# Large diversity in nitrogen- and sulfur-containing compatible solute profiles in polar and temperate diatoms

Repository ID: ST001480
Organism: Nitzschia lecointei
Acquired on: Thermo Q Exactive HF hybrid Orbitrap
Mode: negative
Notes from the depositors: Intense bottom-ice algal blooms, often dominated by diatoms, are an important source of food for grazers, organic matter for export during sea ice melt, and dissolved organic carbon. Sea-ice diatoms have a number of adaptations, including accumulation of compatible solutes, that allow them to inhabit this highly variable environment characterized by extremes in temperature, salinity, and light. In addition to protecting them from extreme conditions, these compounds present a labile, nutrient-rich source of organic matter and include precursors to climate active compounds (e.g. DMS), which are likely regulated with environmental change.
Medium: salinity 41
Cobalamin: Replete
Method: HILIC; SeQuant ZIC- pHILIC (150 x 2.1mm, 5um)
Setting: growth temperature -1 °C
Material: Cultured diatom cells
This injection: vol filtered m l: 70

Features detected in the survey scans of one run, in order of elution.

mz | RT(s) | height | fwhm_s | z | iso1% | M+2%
60.967 | 1256 | 5.4e5 | 21 | - | - | -
99.008 | 1256 | 1.0e5 | 11 | - | - | -
161.046 | 1257 | 3.3e5 | 10 | - | - | -
89.013 | 1257 | 2.4e5 | 22 | - | - | -
203.093 | 1258 | 1.3e5 | 11 | - | - | -
137.940 | 1258 | 1.0e5 | 7 | - | - | -
110.024 | 1259 | 1.8e5 | 32 | - | - | -
89.023 | 1259 | 1.6e5 | 9 | - | - | -
113.023 | 1259 | 9.5e4 | 8 | - | - | -
60.869 | 1260 | 5.9e5 | 19 | - | - | -
61.010 | 1260 | 1.8e5 | 12 | - | - | -
94.992 | 1260 | 9.9e4 | 12 | - | - | -
100.003 | 1261 | 1.1e5 | 17 | - | - | -
138.019 | 1261 | 1.1e5 | 7 | - | - | -
180.958 | 1263 | 2.5e5 | 51 | - | - | -
114.055 | 1263 | 1.3e5 | 34 | - | - | -
256.947 | 1263 | 1.2e5 | 17 | - | - | -
192.972 | 1263 | 9.8e4 | 7 | - | - | -
158.008 | 1264 | 4.8e5 | 66 | - | - | -
228.070 | 1264 | 1.0e5 | 7 | - | - | -
174.067 | 1265 | 2.6e5 | 34 | - | - | -
135.055 | 1265 | 2.3e5 | 32 | - | - | -
158.046 | 1265 | 1.7e5 | 16 | - | - | -
191.057 | 1265 | 1.7e5 | 30 | - | - | -
156.056 | 1265 | 1.7e5 | 18 | - | - | -
200.094 | 1265 | 1.5e5 | 11 | - | - | -
112.039 | 1265 | 1.1e5 | 5 | - | - | -
330.210 | 1267 | 1.4e5 | 7 | - | - | -
135.944 | 1267 | 1.3e5 | 25 | - | - | -
91.021 | 1268 | 1.2e5 | 16 | - | - | -
165.078 | 1268 | 1.1e5 | 12 | - | - | -
60.869 | 1269 | 6.1e5 | 12 | - | - | -
61.005 | 1269 | 2.7e5 | 21 | - | - | -
107.037 | 1269 | 1.5e5 | 11 | - | - | -
160.062 | 1269 | 1.3e5 | 10 | - | - | -
135.055 | 1270 | 2.0e5 | 7 | - | - | -
227.449 | 1270 | 2.0e5 | 6 | - | - | -
115.075 | 1270 | 1.5e5 | 59 | - | - | -
76.987 | 1270 | 1.2e5 | 8 | - | - | -
166.054 | 1270 | 9.5e4 | 7 | - | - | -
118.941 | 1270 | 8.5e4 | 11 | - | - | -
171.012 | 1271 | 1.6e5 | 77 | - | - | -
222.915 | 1273 | 1.2e5 | 17 | - | - | -
256.947 | 1273 | 9.5e4 | 10 | - | - | -
90.009 | 1275 | 6.0e5 | 4 | - | - | -
84.019 | 1275 | 1.9e5 | 22 | - | - | -
108.039 | 1275 | 1.2e5 | 7 | - | - | -
99.008 | 1275 | 9.2e4 | 6 | - | - | -
190.974 | 1277 | 2.6e5 | 37 | - | - | -
151.062 | 1277 | 1.3e5 | 6 | - | - | -
280.906 | 1277 | 1.3e5 | 12 | - | - | -
203.094 | 1277 | 9.9e4 | 12 | - | - | -
115.014 | 1278 | 1.4e5 | 9 | - | - | -
60.967 | 1279 | 4.9e5 | 7 | - | - | -
60.947 | 1279 | 4.2e5 | 16 | - | - | -
61.036 | 1279 | 2.9e5 | 49 | - | - | -
227.448 | 1279 | 2.3e5 | 58 | - | - | -
129.030 | 1279 | 1.1e5 | 8 | - | - | -
61.017 | 1280 | 2.1e5 | 9 | - | - | -
134.981 | 1280 | 2.1e5 | 132 | - | - | -
60.869 | 1281 | 6.1e5 | 10 | - | - | -
61.115 | 1281 | 6.0e5 | 7 | - | - | -
60.979 | 1281 | 2.4e5 | 25 | - | - | -
94.992 | 1281 | 2.0e5 | 20 | - | - | -
161.046 | 1282 | 2.7e5 | 5 | - | - | -
188.057 | 1282 | 1.8e5 | 7 | - | - | -
133.984 | 1283 | 2.1e5 | 19 | - | - | -
96.969 | 1283 | 1.4e5 | 9 | - | - | -
157.012 | 1283 | 1.2e5 | 9 | - | - | -
112.039 | 1283 | 1.5e5 | 13 | - | - | -
61.003 | 1285 | 4.8e5 | 7 | - | - | -
172.976 | 1286 | 2.7e5 | 123 | - | - | -
87.044 | 1286 | 8.9e4 | 11 | - | - | -
60.869 | 1287 | 5.4e5 | 5 | - | - | -
61.027 | 1287 | 3.3e5 | 44 | - | - | -
60.980 | 1288 | 2.0e5 | 16 | - | - | -
80.964 | 1289 | 5.0e5 | 5 | - | - | -
61.005 | 1289 | 2.2e5 | 24 | - | - | -
133.059 | 1289 | 1.6e5 | 6 | - | - | -
165.019 | 1289 | 1.5e5 | 86 | - | - | -
185.083 | 1290 | 1.5e5 | 6 | - | - | -
227.450 | 1290 | 1.5e5 | 13 | - | - | -
173.083 | 1290 | 1.5e5 | 5 | - | - | -
177.078 | 1292 | 5.0e5 | 5 | - | - | -
